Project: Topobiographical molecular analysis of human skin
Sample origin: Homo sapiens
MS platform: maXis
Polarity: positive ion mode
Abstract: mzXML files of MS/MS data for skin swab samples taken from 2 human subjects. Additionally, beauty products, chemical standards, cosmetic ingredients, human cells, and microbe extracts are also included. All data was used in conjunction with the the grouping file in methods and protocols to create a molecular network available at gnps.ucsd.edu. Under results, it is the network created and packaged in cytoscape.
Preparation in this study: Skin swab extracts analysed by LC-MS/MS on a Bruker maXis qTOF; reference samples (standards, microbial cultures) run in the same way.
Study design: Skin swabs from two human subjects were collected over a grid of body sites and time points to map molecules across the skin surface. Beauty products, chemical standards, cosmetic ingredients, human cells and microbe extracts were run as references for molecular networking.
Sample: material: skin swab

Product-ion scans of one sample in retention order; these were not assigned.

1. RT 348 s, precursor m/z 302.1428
286.2568 | 4; 274.1601 | 4; 255.1007 | 4; 240.2361 | 2; 216.1910 | 4; 199.0689 | 5; 164.0772 | 20; 163.0749 | 100; 160.9942 | 4; 106.0360 | 5; 105.0345 | 20; 101.0961 | 3

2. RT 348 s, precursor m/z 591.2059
588.3820 | 10; 587.3943 | 9; 586.3299 | 8; 584.7134 | 9; 553.2974 | 8; 515.2888 | 9; 511.0282 | 8; 349.1889 | 8; 308.0977 | 11; 307.0930 | 100; 306.9868 | 9; 295.1754 | 9; 293.7050 | 8; 277.1209 | 13; 275.1276 | 15; 261.1045 | 8; 257.1084 | 8; 257.0414 | 11; 243.1651 | 11; 235.1003 | 13; 228.2144 | 14; 228.1562 | 10; 228.1052 | 9; 227.1997 | 49; 221.1345 | 8; 199.0885 | 8; 190.1224 | 9; 168.1067 | 9

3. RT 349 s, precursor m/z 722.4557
720.4691 | 20; 720.3905 | 9; 719.9707 | 47; 719.8447 | 10; 719.4683 | 28; 713.4279 | 14; 712.4905 | 8; 711.4618 | 15; 711.0199 | 10; 703.4432 | 10; 680.3592 | 8; 663.3701 | 9; 603.9701 | 8; 601.4028 | 8; 580.7878 | 9; 567.8237 | 8; 443.3061 | 10; 437.1968 | 10; 368.7598 | 8; 331.1733 | 8; 296.2525 | 8; 228.2044 | 14; 227.2008 | 100; 181.1543 | 9; 134.0897 | 8; 133.0840 | 16; 107.0833 | 7; 95.0833 | 9

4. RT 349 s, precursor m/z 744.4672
744.4601 | 66; 742.7830 | 6; 742.4929 | 15; 742.3301 | 7; 741.9833 | 26; 741.4764 | 23; 741.3749 | 7; 736.4372 | 9; 733.4890 | 10; 725.4400 | 6; 722.3727 | 7; 703.7860 | 6; 702.4180 | 10; 689.4450 | 6; 645.4272 | 6; 601.6075 | 7; 600.2965 | 6; 592.3246 | 7; 579.3130 | 7; 541.3510 | 6; 437.2312 | 8; 305.1505 | 7; 265.1789 | 6; 228.2050 | 12; 227.2009 | 100; 133.0866 | 10; 117.0141 | 6; 111.0447 | 6

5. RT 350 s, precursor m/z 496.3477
496.3403 | 100; 494.1275 | 6; 493.3150 | 7; 422.1262 | 6; 382.2198 | 6; 346.7795 | 11; 339.1955 | 6; 336.7406 | 6; 303.2362 | 6; 302.1985 | 6; 295.7016 | 6; 295.3222 | 6; 280.1608 | 7; 274.1107 | 5; 258.1774 | 6; 258.1104 | 6; 232.1345 | 8; 227.1944 | 10; 223.1330 | 6; 213.7918 | 6; 199.1161 | 7; 187.1488 | 6; 184.0743 | 29; 177.1043 | 6; 125.0978 | 8; 124.9999 | 10; 109.0300 | 7; 104.1078 | 12

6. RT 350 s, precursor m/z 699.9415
699.9361 | 22; 697.4410 | 9; 692.4529 | 13; 691.4205 | 25; 689.4397 | 9; 681.3923 | 10; 680.9396 | 9; 572.1760 | 9; 535.3653 | 9; 483.2630 | 11; 464.2451 | 9; 453.1022 | 9; 449.2087 | 9; 412.2383 | 9; 370.2385 | 9; 365.1365 | 10; 317.1860 | 9; 279.1700 | 9; 261.1233 | 9; 256.1751 | 17; 252.1293 | 9; 228.2041 | 15; 227.2014 | 100; 226.1695 | 10; 137.0585 | 8; 114.1053 | 8; 99.0436 | 9; 95.0851 | 8

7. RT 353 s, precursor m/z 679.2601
677.3364 | 9; 677.2985 | 6; 613.3481 | 6; 589.2462 | 6; 522.9261 | 7; 415.2403 | 7; 367.1410 | 10; 366.1378 | 21; 365.1341 | 76; 338.1074 | 35; 337.1921 | 9; 337.1049 | 100; 335.1884 | 8; 329.8662 | 6; 319.1685 | 6; 317.1768 | 10; 308.1689 | 6; 273.1965 | 6; 258.8360 | 6; 249.1947 | 6; 215.1400 | 6; 210.9901 | 6; 177.1123 | 9; 175.7839 | 6; 168.1067 | 6; 133.0889 | 7; 110.9797 | 6; 102.0639 | 8

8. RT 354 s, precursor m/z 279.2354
263.2299 | 27; 261.2208 | 45; 245.2249 | 19; 243.2019 | 21; 224.1678 | 38; 209.1518 | 48; 187.1483 | 35; 178.9958 | 27; 173.1312 | 69; 165.1596 | 29; 161.1343 | 26; 151.1484 | 45; 149.1309 | 23; 149.0975 | 26; 147.1209 | 18; 145.1010 | 42; 141.0864 | 24; 137.1320 | 84; 131.0858 | 28; 123.1170 | 58; 123.0802 | 34; 121.1022 | 30; 110.1072 | 21; 109.0997 | 100; 105.0684 | 18; 100.0731 | 19; 95.0860 | 67; 91.0518 | 20

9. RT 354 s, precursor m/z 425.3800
425.3738 | 16; 411.2621 | 4; 408.1754 | 2; 407.3123 | 3; 389.2797 | 3; 387.2817 | 3; 381.2099 | 3; 365.1301 | 4; 323.3120 | 18; 322.3104 | 100; 289.2077 | 3; 283.1806 | 2; 283.1572 | 3; 267.1184 | 3; 266.2580 | 2; 243.2791 | 3; 189.1177 | 2; 189.0439 | 2; 182.1161 | 3; 175.0729 | 3; 146.9917 | 2; 145.0888 | 3; 135.1265 | 2; 133.0896 | 3; 121.0994 | 4; 121.0375 | 2; 107.0873 | 4; 105.0337 | 3

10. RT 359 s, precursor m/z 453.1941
453.1889 | 100; 446.2682 | 9; 445.2775 | 8; 410.1743 | 9; 387.1448 | 8; 386.2183 | 8; 378.7374 | 8; 333.1784 | 9; 309.1749 | 9; 295.0593 | 8; 277.2122 | 8; 227.2143 | 8; 210.1131 | 8; 201.1614 | 7; 199.1166 | 8; 191.1079 | 9; 177.1109 | 8; 164.0407 | 9; 163.1507 | 8; 149.0599 | 10; 144.0752 | 8; 142.0611 | 7; 135.1149 | 8; 125.0956 | 9; 114.0459 | 8; 106.0366 | 7; 99.0515 | 8; 91.0556 | 9

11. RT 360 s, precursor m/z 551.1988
549.3571 | 7; 537.0098 | 6; 532.3153 | 6; 523.8813 | 6; 516.2280 | 7; 499.2897 | 6; 463.7698 | 6; 415.1864 | 6; 404.2206 | 6; 366.8570 | 7; 356.0882 | 6; 351.1656 | 6; 342.1068 | 8; 341.0997 | 19; 287.8367 | 8; 267.1119 | 6; 257.2328 | 6; 251.0934 | 6; 221.1359 | 7; 210.1131 | 7; 194.0914 | 9; 193.0853 | 42; 159.1128 | 6; 150.0957 | 6; 150.0657 | 11; 149.0596 | 100; 115.9615 | 6; 105.0334 | 30

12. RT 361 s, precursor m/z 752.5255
736.4963 | 42; 735.4926 | 100; 515.3342 | 37; 493.2929 | 37; 415.2473 | 42; 413.3696 | 42; 411.1252 | 39; 408.1515 | 37; 403.2061 | 44; 382.1928 | 46; 318.6929 | 40; 292.1637 | 37; 277.2129 | 61; 275.2378 | 37; 241.2152 | 42; 234.1880 | 46; 233.1902 | 98; 188.1075 | 42; 186.0192 | 37; 175.0924 | 44; 164.0764 | 37; 163.0796 | 44; 159.1129 | 42; 149.0915 | 37; 147.0882 | 49; 121.0633 | 96; 117.0636 | 37; 88.0474 | 39

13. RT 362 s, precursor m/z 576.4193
561.3853 | 56; 560.3845 | 44; 559.3856 | 100; 541.3995 | 21; 459.1830 | 25; 449.2552 | 22; 447.2623 | 31; 385.2383 | 21; 365.1342 | 25; 362.1357 | 21; 335.2046 | 21; 290.1722 | 22; 277.2169 | 35; 270.9142 | 22; 268.1365 | 21; 245.1372 | 23; 233.1937 | 22; 233.1383 | 23; 221.1376 | 31; 212.0947 | 21; 177.1119 | 21; 163.0730 | 40; 135.0803 | 25; 133.0879 | 34; 119.0860 | 25; 114.1012 | 77; 111.0719 | 23; 107.0812 | 32

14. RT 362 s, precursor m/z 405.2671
403.2438 | 13; 366.1321 | 35; 365.1360 | 66; 277.1773 | 19; 259.1496 | 19; 243.0579 | 23; 235.1279 | 19; 164.0825 | 51; 163.0762 | 100; 135.1173 | 22; 135.1011 | 19; 133.0179 | 20; 114.1033 | 22; 106.0352 | 37; 105.0322 | 75; 102.0679 | 22

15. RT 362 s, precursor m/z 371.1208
371.1152 | 59; 369.3214 | 8; 369.1170 | 12; 368.1454 | 11; 355.2813 | 9; 329.1459 | 8; 324.3317 | 14; 317.0056 | 6; 314.0674 | 6; 309.0963 | 15; 295.0450 | 6; 294.0698 | 6; 293.0317 | 11; 289.7254 | 7; 267.0145 | 7; 255.0115 | 6; 253.0141 | 8; 236.0158 | 6; 191.0156 | 9; 178.9746 | 7; 165.0226 | 7; 164.0785 | 9; 163.0756 | 100; 162.0074 | 6; 150.9875 | 6; 123.1001 | 6; 105.0338 | 78; 102.0900 | 6

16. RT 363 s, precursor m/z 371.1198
371.1148 | 96; 369.1164 | 8; 368.1442 | 13; 335.2573 | 5; 333.2364 | 4; 311.0934 | 4; 311.0564 | 5; 310.0952 | 10; 309.0970 | 22; 297.9966 | 4; 297.0192 | 5; 293.0371 | 6; 272.0146 | 5; 262.9914 | 4; 253.0185 | 5; 252.9965 | 4; 234.9997 | 4; 225.0019 | 3; 219.2153 | 4; 209.0233 | 4; 191.0081 | 4; 189.0001 | 4; 164.0789 | 14; 163.0755 | 100; 150.9835 | 4; 106.0371 | 10; 105.0329 | 60; 88.9732 | 4

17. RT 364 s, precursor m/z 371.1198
369.3611 | 6; 369.3054 | 10; 369.1156 | 6; 368.4272 | 6; 368.1447 | 11; 361.0460 | 6; 357.0533 | 6; 353.2674 | 9; 313.0671 | 10; 309.0913 | 17; 295.2229 | 6; 295.0474 | 9; 293.0280 | 10; 284.2620 | 6; 283.2634 | 6; 219.2211 | 6; 213.1468 | 5; 191.0007 | 10; 182.9890 | 6; 173.0936 | 5; 164.0767 | 32; 163.0752 | 100; 160.9890 | 5; 132.9902 | 5; 106.0358 | 6; 105.0339 | 89; 91.0536 | 6

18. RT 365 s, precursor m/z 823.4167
766.1378 | 8; 716.0110 | 6; 629.3696 | 9; 483.2608 | 7; 482.2610 | 43; 481.3992 | 6; 481.2564 | 100; 419.3162 | 6; 366.1375 | 11; 365.1347 | 41; 362.1196 | 6; 313.1973 | 6; 307.0911 | 6; 293.0748 | 7; 283.0131 | 6; 244.0982 | 7; 237.0429 | 7; 212.1292 | 6; 197.1407 | 7; 193.0668 | 6; 143.0865 | 6; 135.0802 | 6; 133.0888 | 6; 124.0747 | 6; 122.0830 | 6; 117.0677 | 7; 103.0786 | 8; 97.1002 | 6

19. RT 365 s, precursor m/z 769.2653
765.4061 | 10; 763.4053 | 9; 708.3284 | 10; 571.8285 | 10; 446.1231 | 14; 445.1162 | 17; 429.1196 | 13; 428.1071 | 16; 427.1049 | 100; 413.2680 | 9; 377.1253 | 9; 365.1342 | 10; 309.2095 | 9; 282.9161 | 9; 277.0975 | 9; 273.8473 | 10; 267.0597 | 9; 255.2324 | 12; 241.1099 | 10; 232.1828 | 10; 227.2027 | 18; 216.0301 | 11; 197.0119 | 9; 178.9999 | 17; 160.1199 | 10; 117.0677 | 9; 105.0333 | 22; 95.0812 | 9

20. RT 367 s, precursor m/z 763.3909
761.2173 | 1; 597.3479 | 1; 582.7633 | 1; 437.0831 | 3; 435.0907 | 2; 424.2477 | 1; 423.3025 | 1; 423.2371 | 7; 423.1931 | 1; 423.0932 | 2; 422.2364 | 22; 421.2333 | 100; 419.0697 | 1; 417.0709 | 1; 400.2543 | 1; 367.1529 | 1; 366.1396 | 5; 365.1369 | 14; 356.6661 | 1; 347.9601 | 1; 322.1422 | 1; 321.1434 | 4; 221.0553 | 2; 190.1197 | 1; 147.9889 | 2; 146.9828 | 5; 130.0763 | 1; 109.0632 | 1

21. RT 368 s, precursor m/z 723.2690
721.4262 | 11; 719.7831 | 6; 719.3676 | 6; 690.5076 | 6; 641.1509 | 8; 496.0918 | 5; 447.2263 | 6; 423.3486 | 5; 384.1140 | 8; 383.1080 | 14; 382.1122 | 29; 381.1092 | 100; 368.6794 | 5; 368.1452 | 6; 367.1409 | 7; 366.1359 | 22; 365.1367 | 50; 338.7027 | 5; 331.2180 | 8; 277.1574 | 6; 275.2608 | 6; 221.1375 | 6; 199.1222 | 5; 198.1695 | 5; 143.0890 | 5; 122.1073 | 7; 109.1006 | 5; 105.0361 | 6

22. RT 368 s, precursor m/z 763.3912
742.4685 | 10; 691.3828 | 10; 669.4157 | 14; 649.2917 | 10; 585.2570 | 9; 423.2790 | 13; 423.2348 | 13; 422.2346 | 21; 421.2323 | 100; 411.1824 | 10; 377.1993 | 21; 373.2401 | 10; 371.2301 | 9; 366.1351 | 13; 365.1302 | 25; 321.1400 | 20; 300.1870 | 9; 297.2397 | 30; 288.1865 | 10; 283.1740 | 9; 265.1756 | 10; 255.2301 | 15; 221.0508 | 19; 212.1178 | 9; 199.1222 | 9; 174.0957 | 8; 133.0889 | 9; 125.0956 | 10

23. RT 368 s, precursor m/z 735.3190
733.4738 | 30; 732.5336 | 22; 437.2246 | 21; 415.2431 | 23; 411.1700 | 23; 397.3073 | 21; 393.1639 | 19; 390.2689 | 23; 389.2641 | 30; 381.1013 | 19; 349.2243 | 26; 332.2214 | 26; 331.2180 | 100; 305.2026 | 19; 298.2458 | 25; 297.2403 | 42; 287.1900 | 82; 261.1713 | 24; 244.1730 | 20; 243.1642 | 43; 239.1354 | 23; 227.1998 | 26; 225.1521 | 38; 223.1345 | 23; 198.1247 | 21; 163.0754 | 30; 129.0737 | 21; 118.0854 | 21

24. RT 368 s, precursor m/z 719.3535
661.4509 | 7; 568.3021 | 8; 559.3279 | 8; 558.8625 | 7; 534.3677 | 7; 528.3261 | 7; 468.2720 | 8; 409.1481 | 7; 381.1133 | 34; 366.1431 | 18; 365.1347 | 100; 323.2341 | 7; 307.1994 | 8; 305.1851 | 7; 297.2387 | 8; 290.2196 | 7; 282.1144 | 8; 267.2322 | 9; 261.1152 | 8; 244.2041 | 7; 243.1799 | 7; 235.8112 | 8; 227.2053 | 16; 221.2335 | 7; 221.1359 | 8; 217.1480 | 7; 184.0746 | 8; 123.0450 | 7

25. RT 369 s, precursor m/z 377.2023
375.0857 | 5; 325.2530 | 5; 321.2289 | 4; 301.2796 | 6; 299.2401 | 10; 298.2452 | 28; 297.2407 | 100; 288.1334 | 5; 276.2576 | 5; 260.1521 | 7; 235.1703 | 5; 211.2123 | 6; 164.0864 | 5; 136.1197 | 5; 125.1000 | 6; 113.1347 | 5

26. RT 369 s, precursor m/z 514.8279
514.8211 | 55; 512.8419 | 26; 512.3432 | 25; 506.8061 | 12; 506.3100 | 18; 504.8341 | 14; 504.3279 | 25; 503.8312 | 18; 481.3432 | 5; 408.1230 | 4; 388.1819 | 5; 384.7502 | 5; 369.2367 | 4; 347.1604 | 5; 332.2788 | 5; 307.1753 | 4; 304.1299 | 4; 252.1212 | 4; 249.1123 | 5; 241.1384 | 4; 228.2037 | 17; 227.2000 | 100; 177.1123 | 4; 95.0870 | 4

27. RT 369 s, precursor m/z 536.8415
536.8353 | 41; 535.3188 | 8; 534.8550 | 26; 534.3509 | 48; 529.3251 | 10; 528.8258 | 14; 528.3169 | 14; 526.3441 | 19; 525.8422 | 15; 521.3356 | 9; 517.8460 | 6; 501.3127 | 5; 499.3648 | 6; 463.2686 | 5; 459.1569 | 5; 410.1739 | 6; 391.1921 | 9; 360.1814 | 6; 329.1874 | 6; 317.2284 | 6; 296.1529 | 6; 231.0283 | 6; 228.2004 | 16; 227.1996 | 100; 227.1092 | 6; 144.0966 | 5; 125.0945 | 5; 109.1047 | 5

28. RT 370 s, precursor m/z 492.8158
491.2985 | 10; 490.8336 | 21; 490.3287 | 27; 485.2943 | 12; 485.0609 | 6; 484.7975 | 23; 484.2920 | 27; 482.8244 | 10; 482.3809 | 7; 482.3259 | 34; 481.8164 | 33; 472.3765 | 6; 457.3737 | 7; 420.1880 | 6; 391.1974 | 8; 390.7362 | 7; 347.1879 | 10; 341.1732 | 6; 337.7044 | 8; 329.6783 | 6; 326.1501 | 6; 241.1409 | 7; 228.2013 | 23; 227.1998 | 100; 183.1785 | 9; 107.0897 | 7; 107.0503 | 6; 105.0663 | 6

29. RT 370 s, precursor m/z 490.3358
490.3305 | 34; 487.2725 | 7; 485.2886 | 13; 484.7958 | 8; 484.2938 | 18; 483.7437 | 7; 482.8083 | 13; 482.3142 | 19; 481.8183 | 40; 479.8196 | 7; 473.2974 | 7; 468.0266 | 7; 437.8035 | 7; 391.2237 | 7; 384.7776 | 7; 367.2605 | 7; 337.7024 | 9; 287.1811 | 7; 247.1394 | 8; 234.1592 | 7; 228.1983 | 11; 227.2006 | 100; 151.1082 | 6; 141.1076 | 7; 133.0833 | 7; 125.0933 | 11; 123.1168 | 7; 95.0832 | 10

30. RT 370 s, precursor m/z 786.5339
786.5224 | 79; 771.4969 | 4; 770.4958 | 7; 769.4954 | 18; 685.3993 | 2; 587.3332 | 3; 554.9633 | 2; 507.2060 | 2; 393.2081 | 2; 366.1361 | 2; 365.1397 | 2; 364.7160 | 3; 350.1850 | 2; 349.1827 | 5; 347.2297 | 2; 342.6694 | 2; 309.1846 | 3; 299.1818 | 2; 229.2054 | 3; 228.2044 | 12; 227.2010 | 100; 225.1872 | 2; 210.1187 | 2; 167.1156 | 2; 137.0561 | 2; 133.0893 | 2; 95.0871 | 4; 93.0700 | 2

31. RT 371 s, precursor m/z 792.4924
790.5208 | 31; 789.5390 | 30; 788.5276 | 100; 785.9548 | 27; 778.9587 | 27; 772.5131 | 31; 756.8172 | 24; 677.3710 | 24; 639.3347 | 24; 629.7242 | 30; 591.2974 | 31; 485.2712 | 27; 475.9136 | 27; 465.3424 | 24; 451.2505 | 23; 419.8704 | 29; 419.2758 | 27; 415.1580 | 23; 401.1883 | 29; 371.1381 | 25; 345.9714 | 30; 317.2462 | 23; 277.2103 | 25; 227.1968 | 46; 186.0760 | 24; 163.0795 | 27; 160.1200 | 25; 133.0853 | 37

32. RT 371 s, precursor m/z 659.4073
657.4123 | 48; 656.4849 | 26; 656.4365 | 26; 652.4769 | 24; 637.3254 | 25; 580.9360 | 24; 487.7313 | 26; 484.3081 | 25; 478.1412 | 25; 459.2235 | 38; 456.7746 | 27; 402.2563 | 29; 377.1833 | 26; 366.1386 | 56; 365.1358 | 100; 353.0818 | 24; 343.2181 | 29; 258.8359 | 24; 255.2326 | 42; 229.2085 | 26; 229.0941 | 26; 228.2023 | 56; 221.1240 | 26; 191.1051 | 32; 177.1096 | 24; 155.1032 | 24; 138.0892 | 33; 133.0856 | 29

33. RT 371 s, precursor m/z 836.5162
836.5057 | 100; 833.5623 | 16; 832.5588 | 18; 791.2029 | 9; 758.3768 | 10; 739.4564 | 9; 713.2690 | 9; 662.4431 | 10; 602.2803 | 9; 556.2194 | 9; 543.3347 | 12; 520.3422 | 9; 490.2505 | 11; 442.2619 | 10; 395.2531 | 11; 352.8913 | 11; 331.2361 | 9; 319.2040 | 9; 315.0757 | 9; 307.1714 | 10; 293.7322 | 9; 284.3248 | 9; 247.1270 | 8; 238.1494 | 8; 228.2020 | 8; 177.0434 | 9; 163.0795 | 9; 157.0829 | 8

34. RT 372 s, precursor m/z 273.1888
256.1755 | 12; 255.1749 | 100; 244.2617 | 8; 240.1552 | 8; 235.1429 | 6; 226.1277 | 11; 225.1259 | 41; 217.1953 | 15; 215.1019 | 7; 212.1550 | 15; 210.1013 | 26; 207.2110 | 10; 198.1379 | 8; 197.1328 | 39; 195.0863 | 6; 185.1013 | 6; 183.1154 | 9; 182.1092 | 15; 156.0927 | 10; 155.0918 | 16; 151.1511 | 6; 147.0688 | 7; 143.0831 | 9; 142.0752 | 10; 141.0689 | 9; 129.0689 | 7; 119.0856 | 7; 95.0841 | 10

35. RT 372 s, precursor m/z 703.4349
703.4249 | 100; 683.4455 | 7; 668.4177 | 8; 553.2783 | 9; 442.6925 | 9; 390.2961 | 7; 366.1402 | 13; 365.1349 | 65; 298.0926 | 7; 283.2172 | 7; 250.1552 | 7; 243.0805 | 7; 228.2073 | 9; 227.1990 | 8; 217.0980 | 7; 202.1240 | 7; 200.1305 | 9; 195.1138 | 8; 191.1105 | 8; 177.1110 | 8; 163.0736 | 20; 149.0306 | 7; 124.0814 | 8; 113.0628 | 7; 107.0790 | 7; 105.0348 | 7; 95.0521 | 7; 91.0537 | 7

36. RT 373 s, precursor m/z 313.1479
296.1700 | 6; 295.2294 | 10; 289.1501 | 6; 279.2450 | 8; 277.2184 | 19; 265.8849 | 6; 245.2209 | 8; 241.1934 | 6; 217.1947 | 6; 190.1415 | 6; 182.0838 | 7; 169.0358 | 6; 168.1117 | 8; 163.1531 | 7; 163.0718 | 6; 150.0646 | 10; 150.0268 | 22; 149.0598 | 34; 149.0226 | 100; 139.0815 | 6; 136.0803 | 8; 135.0480 | 7; 125.0933 | 6; 119.0877 | 7; 105.0724 | 6; 105.0328 | 16; 92.0570 | 7; 91.0551 | 34

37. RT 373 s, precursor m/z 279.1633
264.2309 | 3; 246.2292 | 2; 245.2251 | 12; 231.9375 | 3; 223.0933 | 3; 222.0532 | 4; 221.2274 | 5; 203.1742 | 3; 194.1679 | 3; 193.1166 | 3; 193.0973 | 3; 190.1744 | 3; 183.1504 | 3; 179.1793 | 3; 173.0504 | 3; 167.0344 | 5; 161.1359 | 3; 153.0573 | 4; 152.0334 | 3; 151.0277 | 3; 150.0274 | 11; 149.1314 | 3; 149.0232 | 100; 139.1096 | 3; 124.1168 | 3; 123.0824 | 3; 122.0303 | 4; 121.0273 | 13

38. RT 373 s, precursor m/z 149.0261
149.0234 | 100; 130.0059 | 6; 121.0291 | 35; 105.0338 | 30

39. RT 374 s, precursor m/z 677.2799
675.5107 | 14; 675.3964 | 11; 674.5027 | 19; 657.4528 | 8; 644.3512 | 8; 586.2477 | 8; 541.3065 | 8; 463.2986 | 8; 366.1365 | 18; 365.1359 | 100; 360.1830 | 8; 351.2029 | 10; 338.0991 | 13; 337.2043 | 12; 337.1036 | 30; 326.9296 | 8; 307.2619 | 7; 284.1750 | 7; 265.1596 | 8; 261.1664 | 7; 257.1442 | 8; 248.1311 | 8; 244.1542 | 8; 240.0461 | 9; 230.1545 | 8; 215.1281 | 8; 142.0752 | 8; 122.0655 | 8

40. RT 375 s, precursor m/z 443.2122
441.3209 | 73; 441.1809 | 95; 425.3281 | 54; 413.1994 | 54; 409.3030 | 57; 401.3195 | 54; 375.2051 | 54; 364.3347 | 76; 364.2477 | 54; 361.2509 | 95; 345.2061 | 54; 341.2655 | 70; 320.2561 | 62; 309.1641 | 59; 302.1776 | 84; 277.0104 | 100; 261.1503 | 62; 223.0795 | 54; 219.1211 | 59; 213.2281 | 65; 195.1193 | 78; 195.0610 | 51; 156.1374 | 51; 151.1032 | 68; 144.0942 | 59; 135.0825 | 54; 133.0865 | 73; 109.1005 | 51

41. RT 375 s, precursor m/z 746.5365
746.5261 | 81; 743.4805 | 6; 731.4858 | 5; 730.4988 | 11; 729.4975 | 9; 727.4376 | 4; 670.3568 | 4; 597.4349 | 5; 541.2740 | 4; 524.5909 | 4; 486.3445 | 4; 445.2045 | 6; 444.2033 | 10; 367.2490 | 5; 360.2795 | 6; 359.2811 | 9; 341.2622 | 6; 329.1643 | 4; 229.2031 | 5; 228.2029 | 19; 227.2011 | 100; 227.1242 | 5; 193.0669 | 5; 177.1123 | 7; 161.1228 | 4; 139.1167 | 4; 133.0845 | 4; 95.0870 | 5

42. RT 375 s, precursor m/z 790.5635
790.5526 | 80; 777.1337 | 10; 774.5380 | 13; 773.5197 | 13; 748.3954 | 10; 718.4603 | 10; 621.1668 | 9; 444.2060 | 15; 443.2037 | 18; 437.2253 | 9; 416.2725 | 14; 389.2402 | 10; 359.2764 | 11; 341.2664 | 13; 339.2332 | 12; 336.3283 | 10; 267.1247 | 9; 263.1461 | 10; 255.2352 | 15; 241.1532 | 9; 228.2014 | 17; 227.1990 | 100; 227.1662 | 10; 217.1420 | 9; 193.1277 | 9; 185.7858 | 10; 140.0750 | 9; 133.0849 | 12

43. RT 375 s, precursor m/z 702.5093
702.5003 | 100; 700.4842 | 7; 686.4752 | 12; 685.4774 | 22; 683.4954 | 5; 663.4033 | 5; 651.6541 | 5; 564.2234 | 5; 423.2133 | 5; 421.2133 | 12; 397.2475 | 6; 365.1379 | 9; 359.2773 | 7; 343.1590 | 6; 341.2709 | 9; 309.1873 | 8; 287.1959 | 5; 283.1737 | 5; 265.1721 | 5; 265.1495 | 6; 255.2306 | 11; 228.2037 | 21; 227.2001 | 99; 227.1286 | 5; 163.0753 | 5; 133.0842 | 5; 109.1005 | 6; 107.0492 | 5

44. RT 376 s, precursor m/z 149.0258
149.0236 | 100; 130.0082 | 3; 128.0187 | 2; 121.8503 | 1; 121.0280 | 17; 116.0803 | 1; 105.0322 | 3; 94.0372 | 2

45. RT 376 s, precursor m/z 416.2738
414.3067 | 9; 413.3247 | 6; 377.1756 | 7; 369.1620 | 11; 357.2369 | 7; 351.1560 | 7; 333.1434 | 6; 331.0550 | 8; 321.2933 | 7; 321.2495 | 6; 320.2897 | 31; 319.2840 | 100; 317.7208 | 6; 292.0479 | 7; 291.0973 | 6; 271.2322 | 7; 262.1859 | 6; 255.7838 | 7; 239.1721 | 6; 169.1910 | 7; 159.1202 | 7; 159.0851 | 6; 151.0958 | 26; 143.0841 | 6; 141.1156 | 11; 133.0868 | 13; 123.0581 | 8; 102.9495 | 7

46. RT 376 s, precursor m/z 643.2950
628.4800 | 5; 627.4580 | 7; 616.0439 | 4; 607.4337 | 6; 491.3117 | 5; 447.3437 | 4; 437.3210 | 6; 404.2363 | 5; 383.1998 | 6; 367.1063 | 9; 366.1379 | 18; 365.1357 | 100; 359.2784 | 4; 317.1771 | 5; 313.2290 | 5; 312.2165 | 5; 301.1376 | 12; 256.2341 | 7; 255.2304 | 11; 228.1441 | 4; 227.2011 | 44; 224.1289 | 4; 181.1032 | 4; 161.0900 | 5; 160.0772 | 5; 145.0840 | 4; 133.0865 | 7; 105.0351 | 4

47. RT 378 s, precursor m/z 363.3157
363.3127 | 22; 345.2948 | 19; 326.1751 | 22; 319.2894 | 20; 259.1526 | 21; 257.2422 | 22; 235.0850 | 18; 215.1135 | 21; 209.1198 | 18; 196.1241 | 22; 195.1216 | 48; 186.0786 | 18; 185.0792 | 52; 164.0789 | 39; 163.0761 | 100; 161.0970 | 39; 157.0106 | 22; 151.1179 | 23; 151.1008 | 42; 145.0289 | 20; 136.0501 | 19; 135.0431 | 36; 133.0870 | 68; 129.0165 | 31; 117.0871 | 19; 116.0354 | 18; 106.0333 | 19; 105.0359 | 18

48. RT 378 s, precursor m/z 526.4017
526.3961 | 25; 516.3455 | 4; 511.3664 | 5; 510.3707 | 18; 509.3654 | 14; 508.3757 | 3; 498.4949 | 3; 471.3404 | 4; 464.2667 | 3; 453.3398 | 3; 332.2103 | 3; 327.1672 | 4; 265.1627 | 7; 263.2367 | 4; 252.9240 | 4; 228.2038 | 16; 227.9612 | 4; 227.2001 | 100; 221.1379 | 5; 199.1251 | 4; 189.1533 | 3; 188.1075 | 4; 177.1163 | 6; 173.1291 | 5; 172.9878 | 4; 133.0861 | 9; 125.0956 | 3; 102.0699 | 4

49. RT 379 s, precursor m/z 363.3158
347.3004 | 19; 347.2628 | 12; 342.1951 | 23; 335.2102 | 21; 311.2269 | 18; 267.2313 | 38; 196.1241 | 31; 195.1209 | 100; 195.0307 | 22; 177.1096 | 53; 173.1317 | 19; 166.0790 | 19; 164.0783 | 77; 163.0740 | 54; 145.0985 | 17; 134.0885 | 18; 133.0829 | 48; 106.0366 | 18; 95.0891 | 17

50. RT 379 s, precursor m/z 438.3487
436.3698 | 6; 435.2054 | 6; 421.3215 | 15; 405.2887 | 5; 405.2246 | 5; 394.2200 | 6; 371.2110 | 5; 363.3242 | 4; 350.2187 | 5; 315.1747 | 5; 314.0603 | 4; 271.2382 | 5; 267.2062 | 4; 241.1534 | 5; 234.1442 | 5; 229.2150 | 6; 229.1845 | 4; 228.2020 | 18; 227.2000 | 100; 183.0887 | 5; 180.0214 | 4; 177.1149 | 7; 166.0842 | 4; 161.1305 | 4; 151.1474 | 4; 145.1009 | 5; 139.9811 | 5; 109.0996 | 5

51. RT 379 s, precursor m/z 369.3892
369.3843 | 100; 367.1405 | 6; 355.3308 | 3; 351.1461 | 4; 349.1517 | 3; 345.2088 | 4; 345.0144 | 3; 341.3644 | 3; 333.1386 | 3; 327.1904 | 3; 325.3303 | 5; 324.3263 | 20; 321.2498 | 3; 195.1167 | 3; 161.0952 | 3; 136.9189 | 4; 126.0983 | 3; 121.1010 | 3; 115.0546 | 3
